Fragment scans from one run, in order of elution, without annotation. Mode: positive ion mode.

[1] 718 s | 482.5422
m/z | relative abundance
----- | -----
464.5291 | 100.0
480.5184 | 77.2
254.2870 | 67.2
107.9683 | 41.4
367.4116 | 40.0
172.1167 | 37.9
226.2549 | 36.4
151.0714 | 34.3
200.8635 | 34.3
210.2245 | 32.2
228.2371 | 31.4
416.9969 | 31.4
443.2950 | 31.4
444.1251 | 31.4
282.3134 | 30.7
332.2535 | 30.7
371.1596 | 30.0
268.2960 | 29.3
480.2597 | 29.3
344.1332 | 27.9
280.8931 | 25.7
475.3005 | 25.0
465.5293 | 21.4

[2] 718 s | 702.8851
m/z | relative abundance
----- | -----
226.9531 | 100.0
607.3862 | 83.8
551.3323 | 76.3
430.9119 | 65.2
663.4539 | 63.6
495.2650 | 53.9
566.8903 | 41.8
362.9272 | 37.7
698.9944 | 27.8
158.9633 | 25.9
285.2409 | 24.3
294.9390 | 23.4
637.4256 | 21.0
699.4945 | 19.9
567.8914 | 18.9
699.5838 | 18.3
699.7523 | 17.8
95.0012 | 16.4
671.2925 | 14.6
494.5832 | 14.3
163.1072 | 13.7
429.3606 | 13.7
635.5172 | 13.7
227.9534 | 13.5
669.9628 | 13.2
700.3894 | 13.2
222.1062 | 12.7
290.1949 | 12.7
431.9190 | 12.7
498.9123 | 12.7
581.9542 | 12.4
700.5751 | 12.4
418.8440 | 12.1
270.9200 | 11.9
633.4719 | 11.9
669.4858 | 11.9

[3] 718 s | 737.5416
m/z | relative abundance
----- | -----
735.5011 | 100.0
226.9512 | 93.9
735.6044 | 90.2
735.4601 | 86.6
483.2927 | 79.3
483.4007 | 69.5
494.5665 | 68.3
509.3141 | 63.4
367.2247 | 58.5
440.2122 | 58.5
260.8731 | 57.3
347.2637 | 56.1
365.9901 | 56.1
482.5434 | 56.1
510.3259 | 56.1
563.4137 | 56.1
151.0837 | 54.9
237.2267 | 53.6
553.3638 | 53.6
702.4872 | 53.6
733.3833 | 53.6
294.9368 | 52.4
496.3034 | 52.4
735.3585 | 52.4
284.8563 | 51.2
430.9049 | 51.2
600.4424 | 50.0
601.4730 | 50.0
691.2234 | 50.0
90.9751 | 48.8
659.0967 | 48.8
109.1025 | 47.5
296.9980 | 47.5
474.3204 | 46.4
497.5620 | 46.4
605.9130 | 46.4

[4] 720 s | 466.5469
m/z | relative abundance
----- | -----
242.2831 | 100.0
158.9626 | 97.4
265.9599 | 89.4
353.8023 | 68.0
463.2709 | 62.7
91.9799 | 60.0
404.2246 | 60.0
464.5141 | 52.0
226.9548 | 50.7
242.2428 | 50.7
406.1956 | 50.7
464.2956 | 49.3
333.1459 | 46.7
432.0775 | 46.7
464.3642 | 46.7
463.7688 | 42.7

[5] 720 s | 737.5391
m/z | relative abundance
----- | -----
226.9511 | 100.0
430.9136 | 68.0
495.2835 | 57.0
483.2838 | 56.4
735.4858 | 51.2
735.6515 | 50.0
509.3168 | 40.1
522.5965 | 37.2
663.4565 | 32.6
608.9037 | 31.4
135.0778 | 30.2
158.9688 | 30.2
408.2680 | 29.1
213.0150 | 28.5
306.2151 | 28.5
469.3221 | 27.3
571.3102 | 27.3
200.9505 | 26.7
496.2989 | 26.7
107.0869 | 26.2
285.2522 | 25.6
345.1560 | 25.6
607.4069 | 25.6
174.0303 | 25.0
225.2220 | 25.0
479.3432 | 25.0
243.0861 | 24.4
569.3853 | 24.4
575.4800 | 24.4
164.0716 | 23.8
302.9917 | 23.8
734.5572 | 23.8
293.1855 | 23.3
294.9357 | 23.3
494.5652 | 23.3
496.3409 | 23.3

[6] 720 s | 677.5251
m/z | relative abundance
----- | -----
663.4584 | 100.0
495.2646 | 61.8
439.2010 | 44.6
664.4567 | 34.5
551.3237 | 30.4
496.2675 | 25.5
435.2870 | 21.9
675.4927 | 20.4
608.5244 | 19.9
674.5721 | 19.6
607.4011 | 17.5
609.4173 | 16.2
674.4086 | 16.2
675.4746 | 15.0
590.5254 | 14.4
636.4229 | 14.4
542.9813 | 13.9
640.4523 | 13.7
323.2492 | 13.4
284.9598 | 13.1
267.0906 | 12.9
634.5598 | 12.9
360.2250 | 12.6
634.0969 | 12.6
257.1380 | 12.4
574.4493 | 11.6
130.0416 | 11.3
228.9558 | 11.3
495.1577 | 11.3
665.4308 | 11.3
496.3143 | 11.1
311.0118 | 10.8
381.2024 | 10.8
430.9241 | 10.8
218.8875 | 10.6
496.1857 | 10.6

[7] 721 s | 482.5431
m/z | relative abundance
----- | -----
480.5118 | 100.0
254.2820 | 69.2
441.3056 | 53.0
226.2531 | 41.6
258.2826 | 38.9
465.5187 | 38.4
464.5179 | 34.1
255.2806 | 33.5
480.2408 | 33.0
207.1018 | 28.7
310.3520 | 25.9
377.8134 | 24.9
436.4774 | 23.8
480.6682 | 23.2
243.9367 | 22.7
395.1408 | 22.7
158.9599 | 22.2
480.3597 | 21.6
245.1817 | 21.1
317.8613 | 21.1
449.0824 | 21.1
283.3225 | 20.5
355.1171 | 20.5
445.3354 | 20.0
479.2834 | 20.0
479.7219 | 20.0
256.2665 | 19.5
281.3060 | 19.5
414.2731 | 19.5
479.3427 | 19.5
217.0362 | 18.9
408.4485 | 18.9
474.7872 | 18.9
282.3108 | 17.8

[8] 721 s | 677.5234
m/z | relative abundance
----- | -----
495.2646 | 100.0
663.4509 | 67.4
664.4542 | 64.0
439.2006 | 55.2
675.4469 | 42.5
435.2784 | 38.3
551.3301 | 36.0
675.4860 | 30.7
636.4136 | 28.0
637.4260 | 28.0
607.3828 | 27.6
496.2650 | 23.4
552.3337 | 23.0
226.9498 | 21.8
608.4050 | 20.7
665.4819 | 20.3
609.5234 | 19.9
643.3812 | 19.5
591.4731 | 19.2
614.5046 | 19.2
440.2151 | 18.8
607.4976 | 18.8
608.5136 | 18.8
97.0996 | 18.0
231.1017 | 18.0
379.1751 | 17.6
590.4653 | 17.6
417.2761 | 17.2
430.9154 | 17.2
642.4073 | 16.9
642.9328 | 16.9
181.0785 | 16.5
637.4684 | 16.5
164.9189 | 16.1
646.8691 | 16.1
651.8798 | 16.1

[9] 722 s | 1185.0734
m/z | relative abundance
----- | -----
522.5941 | 100.0
226.9568 | 35.4
523.5969 | 14.5
233.2548 | 9.3
638.4285 | 9.3
1076.9664 | 9.3
520.6037 | 9.1
519.4645 | 8.7
984.9394 | 8.3
158.9615 | 8.2
654.3771 | 8.2
842.4847 | 8.2
517.4344 | 8.0
600.5002 | 8.0
984.2962 | 8.0
320.8666 | 7.8
702.8754 | 7.8
227.9659 | 7.6
716.2027 | 7.4
978.0560 | 7.4
715.8406 | 7.1
871.5741 | 7.1
524.6104 | 6.9
714.4834 | 6.9
436.8725 | 6.7
651.8696 | 6.7
768.5933 | 6.7
1037.4755 | 6.7
1047.9377 | 6.7
726.5404 | 6.5
990.7943 | 6.5
1119.0385 | 6.5
1135.8583 | 6.5
1181.3175 | 6.5
823.6725 | 6.4
980.0736 | 6.4

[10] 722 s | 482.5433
m/z | relative abundance
----- | -----
480.5180 | 100.0
254.2824 | 75.2
255.2871 | 34.3
464.5279 | 34.0
465.5176 | 27.5
441.2900 | 26.0
433.9039 | 21.0
413.1605 | 18.7
243.9448 | 18.3
163.1349 | 17.6
325.3638 | 17.2
400.9064 | 17.2
240.2768 | 16.8
258.2812 | 16.4
480.2762 | 16.0
215.8243 | 15.6
413.2939 | 15.6
226.2583 | 15.3
255.1410 | 15.3
260.2848 | 15.3
480.3527 | 14.9
480.3984 | 14.9
406.8859 | 14.5
469.2705 | 14.5
477.7847 | 14.5
480.7561 | 14.5
284.2912 | 14.1
289.9876 | 14.1
294.9397 | 14.1
422.3902 | 14.1
380.4257 | 13.7
414.2089 | 13.7
218.1961 | 13.4
353.3944 | 13.4
371.1551 | 13.4

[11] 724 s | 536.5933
m/z | relative abundance
----- | -----
284.2955 | 100.0
285.2997 | 49.3
494.5223 | 33.0
534.4902 | 28.3
492.5493 | 27.0
270.3175 | 25.7
533.5539 | 25.7
533.4274 | 22.0
400.9540 | 18.7
152.1689 | 17.7
504.8276 | 17.7
291.1579 | 16.3
533.3456 | 16.0
318.8025 | 15.3
455.3123 | 15.3
470.4566 | 15.3
516.0776 | 15.3
278.2437 | 15.0
281.2925 | 15.0
322.1444 | 15.0
254.2833 | 14.7
268.9608 | 14.7
534.4041 | 14.7
226.9548 | 14.0
518.5491 | 14.0
522.5676 | 14.0
496.4073 | 13.7
521.5126 | 13.7
534.3638 | 13.7
242.9215 | 13.3
268.3084 | 13.3
349.8564 | 13.3
519.8551 | 13.3
533.8285 | 13.3
173.0733 | 13.0
298.1852 | 13.0

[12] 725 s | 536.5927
m/z | relative abundance
----- | -----
284.2953 | 100.0
534.4763 | 64.6
533.3265 | 63.1
478.5491 | 35.4
494.5197 | 34.4
340.3560 | 29.7
534.5613 | 28.2
142.9444 | 27.3
188.9915 | 26.8
226.9531 | 25.8
534.4866 | 25.8
285.2978 | 24.4
287.1411 | 24.4
301.1759 | 23.9
256.2581 | 23.0
353.3497 | 23.0
430.9203 | 23.0
501.2883 | 23.0
333.9493 | 22.5
253.2785 | 22.0
473.2801 | 22.0
523.4966 | 22.0
534.4222 | 21.5
222.1533 | 21.1
256.2900 | 21.1
492.5550 | 21.1
281.8943 | 19.6
528.5540 | 19.6
365.1372 | 19.1
313.3293 | 18.7
519.5606 | 18.7
149.1303 | 18.2
264.2686 | 18.2
274.8054 | 18.2
482.5434 | 18.2
111.1197 | 17.7

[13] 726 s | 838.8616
m/z | relative abundance
----- | -----
226.9513 | 100.0
566.8954 | 29.0
634.8618 | 27.0
430.9148 | 25.4
702.8651 | 19.2
158.9613 | 19.0
362.9255 | 16.3
702.9716 | 11.2
836.6487 | 11.2
321.2095 | 11.0
776.6768 | 10.8
770.8677 | 10.6
339.2070 | 10.4
466.4296 | 10.2
772.5281 | 10.2
545.3679 | 9.7
135.1195 | 9.5
764.4565 | 9.5
567.8861 | 9.1
568.9108 | 9.1
364.9363 | 8.7
490.4396 | 8.7
569.2383 | 8.5
498.8975 | 8.3
353.1477 | 8.2
649.1094 | 8.2
711.4821 | 8.2
753.5128 | 8.2
414.1888 | 8.0
537.9153 | 8.0
227.9663 | 7.8
509.1960 | 7.8
511.2022 | 7.8
643.3015 | 7.8
491.3215 | 7.6
618.4092 | 7.6

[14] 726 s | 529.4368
m/z | relative abundance
----- | -----
340.3516 | 100.0
526.2951 | 77.7
362.9221 | 71.1
526.5548 | 67.0
527.2874 | 61.2
226.9491 | 60.3
158.9643 | 57.9
290.1504 | 51.2
333.2187 | 47.1
340.3920 | 42.1
497.3393 | 40.5
218.9141 | 38.0
276.1961 | 38.0
312.3353 | 38.0
527.4086 | 37.2
208.2063 | 35.5
239.2371 | 35.5
488.4847 | 34.7
526.3464 | 33.1
159.0781 | 31.4
265.2109 | 31.4
342.3777 | 31.4
372.3793 | 31.4
430.9010 | 29.8
354.8889 | 28.9
527.5092 | 26.4

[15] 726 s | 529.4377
m/z | relative abundance
----- | -----
526.5533 | 100.0
226.9498 | 97.3
527.5551 | 44.9
340.3585 | 42.2
526.4913 | 29.3
525.6223 | 28.9
312.3170 | 26.6
85.9495 | 24.6
489.3695 | 21.1
313.3330 | 19.9
362.9282 | 19.1
526.6088 | 19.1
341.3611 | 18.4
243.1515 | 17.6
158.9666 | 17.2
183.0958 | 17.2
135.1196 | 16.8
487.4035 | 16.8
216.1053 | 16.4
278.1346 | 16.4
253.2723 | 15.6
291.1583 | 15.2
327.8819 | 15.2
484.3502 | 15.2
490.5016 | 15.2
511.5085 | 15.2
526.8362 | 15.2
325.0684 | 14.8
294.9417 | 14.5
436.8818 | 14.5
527.3220 | 14.5

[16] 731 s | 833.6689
m/z | relative abundance
----- | -----
158.9669 | 100.0
362.9285 | 96.3
566.8842 | 83.2
226.9488 | 80.3
831.5999 | 71.6
498.9083 | 65.7
831.6638 | 59.9
831.7196 | 55.5
702.8568 | 54.8
333.0044 | 45.3
594.5369 | 41.6
123.1167 | 35.8
260.1083 | 35.8
768.6276 | 35.8
581.5068 | 35.0
302.2233 | 33.6
419.3649 | 33.6
511.3192 | 33.6
235.1282 | 32.8
520.3865 | 32.1
446.0558 | 31.4
513.2561 | 31.4
567.9095 | 31.4
581.2285 | 31.4
313.2482 | 30.7
491.3655 | 30.7
660.5476 | 30.7
173.0787 | 29.9
294.9449 | 29.9
830.6011 | 29.9
466.8121 | 29.2
563.3656 | 29.2
763.6313 | 29.2
829.7050 | 29.2
353.1738 | 28.5
390.1988 | 28.5

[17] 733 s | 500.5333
m/z | relative abundance
----- | -----
226.9523 | 100.0
362.9231 | 26.3
158.9629 | 19.8
497.5673 | 9.0
226.9842 | 7.9
255.9776 | 7.5
395.0066 | 7.2
246.9707 | 6.9
336.7517 | 6.3
384.8948 | 6.3
390.1053 | 6.3
159.9703 | 6.1
332.3108 | 6.1
255.2776 | 6.0
301.1618 | 6.0
128.1466 | 5.9
197.1347 | 5.9
332.9533 | 5.9
243.2908 | 5.7
153.1722 | 5.6
437.1350 | 5.5
497.2900 | 5.5
498.3336 | 5.5
294.9342 | 5.3
329.1512 | 5.3
498.5224 | 5.3
231.0837 | 5.2
454.3234 | 5.2
388.8406 | 5.0
435.1940 | 5.0
498.2625 | 5.0
184.8880 | 4.9
430.9184 | 4.9
451.3462 | 4.9
227.9508 | 4.8
320.8670 | 4.2

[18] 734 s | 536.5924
m/z | relative abundance
----- | -----
534.4890 | 100.0
284.2970 | 26.4
254.2796 | 23.7
534.5522 | 23.4
534.6072 | 20.7
533.2665 | 20.4
494.5229 | 17.9
111.1152 | 15.8
520.3624 | 15.8
283.2885 | 15.2
286.3012 | 15.2
482.5381 | 14.6
340.3631 | 14.3
390.0141 | 13.7
489.3105 | 13.7
135.0521 | 13.4
228.9493 | 13.4
345.1515 | 13.4
480.5411 | 13.4
496.0959 | 13.4
282.2812 | 13.1
518.5027 | 13.1
352.8102 | 12.8
533.3309 | 12.8
94.0662 | 12.5
285.3108 | 12.5
330.9728 | 12.5
510.5485 | 12.5
261.2225 | 12.2
251.2547 | 11.9
263.1302 | 11.9
270.3115 | 11.9
399.2176 | 11.9
520.7256 | 11.9
533.7676 | 11.9
240.2669 | 11.5

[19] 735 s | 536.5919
m/z | relative abundance
----- | -----
534.4874 | 100.0
265.9653 | 24.9
533.5389 | 20.7
262.2494 | 19.3
534.6038 | 17.9
534.5530 | 15.4
264.2651 | 15.1
312.2766 | 14.7
492.5571 | 14.7
168.1705 | 13.8
301.1619 | 13.8
518.4883 | 13.5
279.2871 | 13.1
534.4264 | 12.6
143.1042 | 11.4
281.2896 | 11.4
226.9546 | 11.0
227.2365 | 10.7
169.1242 | 10.5
135.0038 | 10.3
336.9344 | 10.3
491.8197 | 10.3
268.2954 | 10.0
505.1184 | 10.0
276.2687 | 9.8
318.7905 | 9.8
356.9800 | 9.8
387.0414 | 9.8
154.1591 | 9.6
534.3483 | 9.6
126.0868 | 9.3
285.2992 | 9.3
291.1240 | 9.3
519.4976 | 9.3
278.2836 | 9.1
280.2625 | 9.1

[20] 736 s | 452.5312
m/z | relative abundance
----- | -----
385.1805 | 100.0
305.1157 | 56.4
315.1391 | 51.7
449.2927 | 49.4
450.5055 | 49.4
169.0907 | 48.3
431.3582 | 48.3
413.2657 | 47.1
372.1642 | 46.0
158.9640 | 44.8
226.9487 | 44.8
262.1633 | 44.8
392.3612 | 43.7
425.3035 | 43.7
450.1930 | 43.7
449.3615 | 42.6
301.2311 | 41.4
385.1333 | 41.4
430.9119 | 41.4
229.1276 | 40.3
252.8827 | 40.3
261.0289 | 40.3
285.1111 | 40.3
405.1376 | 40.3
450.2614 | 29.9

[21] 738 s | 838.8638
m/z | relative abundance
----- | -----
226.9503 | 100.0
566.8851 | 51.1
702.8645 | 34.9
498.9076 | 32.8
430.9123 | 31.9
158.9624 | 22.1
227.9508 | 17.7
362.9318 | 17.0
770.8502 | 15.9
522.5925 | 13.1
633.4147 | 12.9
664.4652 | 11.6
634.8789 | 9.8
819.5765 | 9.8
709.3113 | 9.6
569.3228 | 9.4
835.6038 | 9.2
306.1785 | 8.9
268.1484 | 8.5
397.2363 | 8.5
478.5587 | 8.5
245.1037 | 8.3
770.3875 | 8.3
311.1133 | 8.1
707.0233 | 8.1
805.5471 | 8.1
108.0135 | 7.9
363.9244 | 7.9
783.6517 | 7.9
567.8876 | 7.8
801.1642 | 7.8
836.6324 | 7.8

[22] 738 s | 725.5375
m/z | relative abundance
----- | -----
685.4335 | 100.0
686.4342 | 73.9
725.5295 | 12.3
687.4400 | 11.7
723.4108 | 11.7
226.9516 | 11.1
722.5096 | 10.1
723.4949 | 8.7
380.3048 | 7.8
645.5385 | 7.6
409.2976 | 7.5
686.8799 | 7.3
252.8886 | 7.2
109.1063 | 7.0
142.8709 | 7.0
243.0733 | 7.0
333.7814 | 7.0
332.0820 | 6.9
482.8829 | 6.9
721.5523 | 6.7
342.1635 | 6.6
420.2123 | 6.6
499.4977 | 6.6
518.4897 | 6.6
619.4479 | 6.6
309.1891 | 6.4
506.5591 | 6.4
686.2593 | 6.4
723.6666 | 6.4
67.8806 | 5.9
305.3134 | 5.8
485.2868 | 5.8
495.4007 | 5.8
583.6771 | 5.8
688.4404 | 5.8
709.5445 | 5.8

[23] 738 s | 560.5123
m/z | relative abundance
----- | -----
558.4874 | 100.0
558.5577 | 60.1
543.5558 | 10.6
516.5157 | 9.2
226.9562 | 9.1
460.3837 | 9.1
557.3093 | 8.9
275.2670 | 8.5
194.1504 | 8.3
333.8505 | 8.1
498.3908 | 8.1
515.3157 | 8.1
516.3032 | 8.1
539.5450 | 7.9
444.1237 | 7.7
521.7947 | 7.7
481.7902 | 7.5
558.1335 | 7.3
203.9178 | 7.1
357.0285 | 7.1
544.3263 | 7.1
557.3486 | 7.1
164.9163 | 6.9
201.0406 | 6.7
549.5905 | 6.7
557.5369 | 6.7
558.7219 | 5.4
558.6201 | 5.0

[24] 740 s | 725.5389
m/z | relative abundance
----- | -----
685.4324 | 100.0
686.4377 | 67.0
723.5151 | 14.0
226.9495 | 12.1
299.1481 | 10.1
483.5263 | 10.0
483.2949 | 9.5
351.2984 | 9.0
688.4369 | 9.0
687.4363 | 8.8
422.8727 | 8.4
271.1651 | 8.2
592.5231 | 8.2
132.0692 | 8.0
352.8369 | 8.0
403.2607 | 7.6
388.8680 | 7.2
431.2958 | 7.2
499.3691 | 7.2
662.6509 | 7.2
129.9848 | 7.1
588.4955 | 7.1
681.4717 | 7.1
708.3580 | 7.1
723.6378 | 7.1
157.0836 | 6.9
265.1101 | 6.9
275.1252 | 6.8
379.1882 | 6.8
208.2003 | 6.6
250.8894 | 6.6
300.2645 | 6.4
526.4326 | 6.4
640.4419 | 6.4
415.2704 | 6.3
447.2962 | 6.3

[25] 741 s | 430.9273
m/z | relative abundance
----- | -----
226.9526 | 100.0
158.9647 | 18.6
293.2125 | 10.7
227.9479 | 9.8
362.9288 | 8.5
265.9597 | 7.5
311.2945 | 7.5
318.8698 | 6.6
429.2357 | 6.6
226.9934 | 6.4
90.9767 | 6.3
414.2813 | 6.0
182.8935 | 5.9
428.2179 | 5.9
429.3196 | 5.4
228.9586 | 5.3
312.2975 | 5.2
428.3167 | 5.2
361.2642 | 4.9
429.0255 | 4.9
428.2736 | 4.6
294.9279 | 4.5

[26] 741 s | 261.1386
m/z | relative abundance
----- | -----
259.1201 | 100.0
259.0974 | 89.8
252.7241 | 81.6

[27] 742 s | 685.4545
m/z | relative abundance
----- | -----
621.4177 | 100.0
683.4340 | 93.4
618.4020 | 89.2
547.4815 | 73.4
226.9487 | 67.5
622.4088 | 61.7
620.4242 | 60.0
158.9646 | 55.0
272.2043 | 52.5
362.9375 | 49.2
364.2048 | 48.4
239.0960 | 44.2
142.9377 | 39.2
167.1522 | 39.2
515.0550 | 39.2
643.4811 | 39.2
682.5827 | 38.4
638.4827 | 36.7
522.6573 | 35.9
151.1221 | 35.0
531.3745 | 35.0
683.7632 | 34.2
375.2485 | 33.3
524.8207 | 33.3
621.4794 | 33.3
392.3835 | 32.5
683.5182 | 32.5
356.2162 | 31.7
379.1834 | 31.7
517.4471 | 31.7
622.4572 | 31.7
122.0938 | 30.8
682.3381 | 30.8

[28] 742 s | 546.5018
m/z | relative abundance
----- | -----
544.5510 | 100.0
481.2552 | 70.8
544.5089 | 68.1
260.0015 | 54.0
543.3779 | 53.1
231.0801 | 46.0
539.2484 | 44.3
544.8596 | 42.5
543.4946 | 41.6
544.3069 | 41.6
302.7796 | 38.9
254.2737 | 38.0
216.9127 | 36.3
361.0101 | 36.3
123.1163 | 35.4
512.7811 | 32.7
275.1939 | 31.0
478.8496 | 31.0
526.4268 | 31.0

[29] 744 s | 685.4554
m/z | relative abundance
----- | -----
683.4276 | 100.0
621.4042 | 54.2
620.4215 | 52.4
683.5637 | 29.1
683.6504 | 28.2
522.5898 | 27.8
618.3947 | 26.4
297.1372 | 26.0
260.2327 | 25.5
311.2287 | 23.3
481.8857 | 22.0
518.4528 | 21.5
545.4080 | 21.1
226.9588 | 20.6
297.8134 | 20.6
295.2055 | 20.2
546.4903 | 20.2
158.9722 | 19.7
399.2255 | 19.7
316.2945 | 19.3
422.8759 | 19.3
682.5224 | 19.3
320.2319 | 18.8
396.2526 | 18.8
619.5610 | 18.8
651.3911 | 18.8
313.2297 | 18.4
543.3881 | 18.4
588.4751 | 18.4
664.4541 | 18.4
201.1080 | 17.9
362.9147 | 17.9
624.4301 | 17.9
395.2708 | 17.5
495.2716 | 17.5
650.4010 | 17.5

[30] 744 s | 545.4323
m/z | relative abundance
----- | -----
297.2470 | 100.0
293.2140 | 98.1
263.1302 | 96.2
510.8362 | 96.2
338.4000 | 92.4
135.0012 | 90.6
321.3012 | 86.8
404.3556 | 86.8
503.4904 | 86.8
308.8948 | 83.0
482.3787 | 83.0
133.0841 | 81.1
226.9541 | 79.2
275.2006 | 79.2
530.2146 | 79.2
503.2359 | 75.5
543.4126 | 75.5
193.0812 | 73.6
313.2755 | 73.6
508.8051 | 73.6
511.3266 | 73.6
207.8698 | 71.7
481.2686 | 71.7
242.1121 | 69.8
340.1413 | 69.8
542.5711 | 69.8
242.2484 | 67.9
301.2682 | 66.1
307.2041 | 66.1
471.3539 | 66.1
538.3615 | 66.1
543.3784 | 64.1

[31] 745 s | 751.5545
m/z | relative abundance
----- | -----
495.2950 | 100.0
469.2712 | 38.7
498.3215 | 38.4
709.3799 | 35.9
509.3045 | 32.7
497.3111 | 30.5
749.5010 | 27.6
466.5380 | 26.0
467.5435 | 25.7
158.9602 | 25.1
285.2399 | 24.8
482.5280 | 23.8
749.6591 | 23.5
579.3589 | 22.9
313.2786 | 20.6
309.1652 | 19.7
710.3696 | 19.7
565.2664 | 19.4
712.4168 | 19.4
141.1730 | 19.0
749.5900 | 18.1
496.2949 | 17.8
244.9266 | 16.5
487.2759 | 16.5
650.4792 | 15.9
335.1871 | 15.6
362.1391 | 15.6
652.1249 | 14.6
129.0450 | 14.3
589.5017 | 14.3
155.0749 | 14.0
620.2271 | 14.0
702.6235 | 14.0
745.5471 | 14.0
145.1136 | 13.7
185.0425 | 13.7

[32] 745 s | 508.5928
m/z | relative abundance
----- | -----
256.2648 | 100.0
270.3173 | 83.5
492.5120 | 75.7
284.2906 | 61.2
492.5576 | 52.4
506.5494 | 52.4
174.1828 | 51.5
372.1698 | 51.5
169.1166 | 49.5
146.1151 | 48.5
257.2627 | 47.6
437.1438 | 47.6
506.2735 | 47.6
263.1762 | 45.6
274.2910 | 45.6
280.9662 | 45.6
271.3159 | 44.7
324.0443 | 44.7
341.3584 | 44.7
465.3514 | 43.7
465.3815 | 42.7
271.0573 | 40.8
378.8942 | 39.8
88.0770 | 38.8
257.3005 | 38.8
303.9003 | 38.8
343.9372 | 38.8
504.7745 | 38.8
505.3246 | 38.8
144.1371 | 37.9
259.0983 | 37.9
437.2520 | 37.9
438.2513 | 37.9
256.3065 | 36.9
305.1610 | 36.9
317.1136 | 36.9

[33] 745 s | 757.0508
m/z | relative abundance
----- | -----
753.5413 | 100.0
754.5447 | 52.2
621.4097 | 49.4
754.6182 | 30.2
622.4082 | 27.8
226.9518 | 23.2
692.8508 | 21.6
488.9467 | 20.7
499.3431 | 19.8
522.6071 | 19.1
752.5399 | 17.3
620.4305 | 16.7
230.1772 | 16.1
275.1322 | 14.8
754.0922 | 14.8
623.4453 | 14.2
312.2734 | 13.9
712.4075 | 13.9
755.2020 | 13.9
362.9353 | 13.6
391.2622 | 13.6
712.3690 | 13.6
740.7349 | 13.6
158.9677 | 13.3
328.1233 | 13.0
329.2490 | 13.0
415.2993 | 13.0
509.3995 | 13.0
624.8328 | 13.0
712.5231 | 13.0
379.2933 | 12.7
550.9127 | 12.7
743.5975 | 12.7
482.5210 | 12.3
485.2966 | 12.3
499.3120 | 12.3

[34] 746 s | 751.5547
m/z | relative abundance
----- | -----
497.3073 | 100.0
495.2911 | 86.5
709.3823 | 49.0
509.3082 | 42.5
498.3082 | 40.3
483.2921 | 30.4
749.5049 | 29.0
496.2920 | 26.8
498.3426 | 26.2
311.2625 | 25.9
362.9272 | 25.7
749.5639 | 24.5
325.2706 | 23.4
469.2751 | 23.1
710.3699 | 22.3
313.2772 | 22.0
467.5420 | 22.0
620.4261 | 22.0
499.3147 | 20.9
484.3035 | 19.7
747.8475 | 18.0
748.6196 | 18.0
711.3813 | 17.8
146.1223 | 17.5
495.5620 | 16.1
685.4319 | 16.1
748.5789 | 15.8
713.5433 | 15.5
203.0569 | 14.9
215.0503 | 14.9
97.0317 | 14.4
286.2482 | 14.4
363.9365 | 14.4
482.5301 | 14.4
493.4059 | 14.4
139.1115 | 14.1

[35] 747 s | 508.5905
m/z | relative abundance
----- | -----
256.2605 | 100.0
506.5702 | 80.5
371.1583 | 71.4
140.1439 | 68.8
506.3700 | 66.2
204.8856 | 64.9
454.8797 | 64.9
495.4726 | 61.0
441.2896 | 58.4
492.5428 | 58.4
284.2928 | 55.9
285.2893 | 54.5
317.1207 | 54.5
504.3006 | 54.5
270.3205 | 53.2
391.3724 | 53.2
450.5056 | 53.2
462.5051 | 53.2
464.0986 | 53.2
505.4320 | 53.2
142.1702 | 51.9
256.2911 | 51.9
324.3668 | 51.9
337.0588 | 51.9
502.5011 | 51.9
408.1597 | 50.6
457.9793 | 50.6
504.2693 | 50.6
201.1143 | 49.4
400.2494 | 49.4
102.0906 | 48.0
271.0835 | 48.0
283.3162 | 48.0
347.1891 | 48.0
254.2769 | 46.7
464.5169 | 46.7

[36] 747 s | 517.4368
m/z | relative abundance
----- | -----
515.3596 | 100.0
270.3172 | 77.6
339.0311 | 64.9
378.9096 | 63.8
309.2246 | 55.3
149.0210 | 46.8
216.9252 | 45.7
391.1047 | 45.7
474.9875 | 44.7
350.3744 | 43.6
449.1507 | 42.5
514.5150 | 42.5
514.5610 | 40.4
447.9157 | 39.3
284.8525 | 38.3
427.2307 | 38.3
515.2986 | 34.0
515.5336 | 33.0
330.8397 | 29.8
379.9156 | 27.6

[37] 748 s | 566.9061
m/z | relative abundance
----- | -----
226.9518 | 100.0
362.9244 | 74.8
430.9117 | 55.7
522.5572 | 33.6
294.9393 | 29.4
313.2734 | 22.3
158.9637 | 20.6
564.6007 | 19.2
285.2516 | 19.0
345.6510 | 12.4
563.4749 | 11.9
498.8949 | 11.7
158.0052 | 11.5
235.2223 | 10.2
369.2321 | 10.2
347.1734 | 9.7
550.5103 | 9.7
565.2791 | 9.5
95.0901 | 9.3
523.4361 | 9.3
254.2821 | 8.9
564.6396 | 8.9
103.0780 | 8.8
197.0757 | 8.4
431.9181 | 8.2
460.4048 | 8.2
469.3342 | 8.2
530.7787 | 8.2
532.3513 | 8.2
530.5323 | 8.0
364.9439 | 7.8
432.8714 | 7.8
466.5316 | 7.8
231.1348 | 7.7
255.2740 | 7.7
565.2223 | 7.7

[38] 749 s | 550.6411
m/z | relative abundance
----- | -----
508.5437 | 100.0
492.5489 | 55.3
509.5455 | 34.2
548.5985 | 17.9
256.2736 | 16.9
548.5001 | 16.5
254.2774 | 16.2
548.5648 | 15.6
416.1547 | 13.2
449.2763 | 12.6
370.8670 | 11.3
547.2833 | 10.7
265.9693 | 10.3
493.5591 | 10.3
262.2498 | 10.0
507.5747 | 10.0
431.9115 | 9.6
107.9659 | 9.4
145.0510 | 9.4
268.3001 | 9.4
547.4047 | 9.4
488.2242 | 9.2
508.6082 | 9.2
548.4106 | 9.2
226.9573 | 9.0
353.3041 | 9.0
259.9120 | 8.8
261.1070 | 8.5
467.1855 | 8.5
107.1053 | 8.3
373.6855 | 8.3
284.2964 | 8.1
548.7369 | 7.9
352.8030 | 7.7
465.2311 | 7.7

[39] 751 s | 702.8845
m/z | relative abundance
----- | -----
430.9254 | 100.0
226.9593 | 83.3
362.9397 | 59.0
158.9687 | 41.6
566.8964 | 22.4
431.9234 | 22.0
498.9124 | 19.8
494.5756 | 14.9
292.9655 | 11.6
411.2044 | 11.4
56.0803 | 11.0
466.5438 | 11.0
437.1809 | 10.6
354.8576 | 10.4
699.0237 | 10.4
205.1250 | 10.2
294.9617 | 10.0
367.9289 | 10.0
637.4413 | 10.0
213.2448 | 9.6
664.5620 | 9.4
699.9919 | 9.2
669.4707 | 9.0
587.3207 | 8.8
699.3813 | 8.8
639.5391 | 8.6
295.9606 | 8.4
645.5121 | 8.4
699.4967 | 8.4
261.1791 | 8.2
275.1398 | 8.2
567.9169 | 8.2
700.3989 | 8.2
700.5792 | 8.2
305.1903 | 8.0
522.6145 | 8.0

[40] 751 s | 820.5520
m/z | relative abundance
----- | -----
751.5550 | 100.0
752.5538 | 43.9
226.9564 | 35.0
621.4361 | 23.5
497.3177 | 19.4
817.5278 | 14.9
495.3080 | 14.5
362.9360 | 13.7
752.6236 | 12.6
754.5660 | 12.1
522.5961 | 11.9
430.9216 | 10.9
816.5289 | 10.5
206.9905 | 10.2
122.0954 | 9.8
314.2864 | 9.8
549.0377 | 9.8
753.5657 | 9.6
603.4527 | 9.0
198.0664 | 8.9
816.6465 | 8.9
252.8803 | 8.7
158.9696 | 8.5
302.1868 | 8.5
574.3798 | 8.5
773.5225 | 8.5
146.1215 | 8.3
227.9636 | 8.3
654.4016 | 8.3
785.5760 | 8.3
184.0824 | 8.1
366.9179 | 8.1
786.0654 | 8.1
137.1202 | 7.9
755.5731 | 7.9
397.2362 | 7.7

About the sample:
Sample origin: Cyanobacteria
MS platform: maXis
Preparation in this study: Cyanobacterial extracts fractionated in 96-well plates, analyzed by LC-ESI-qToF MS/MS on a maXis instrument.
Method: LC-ESI-qToF MS/MS, maXis
Data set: Cyanobacteria
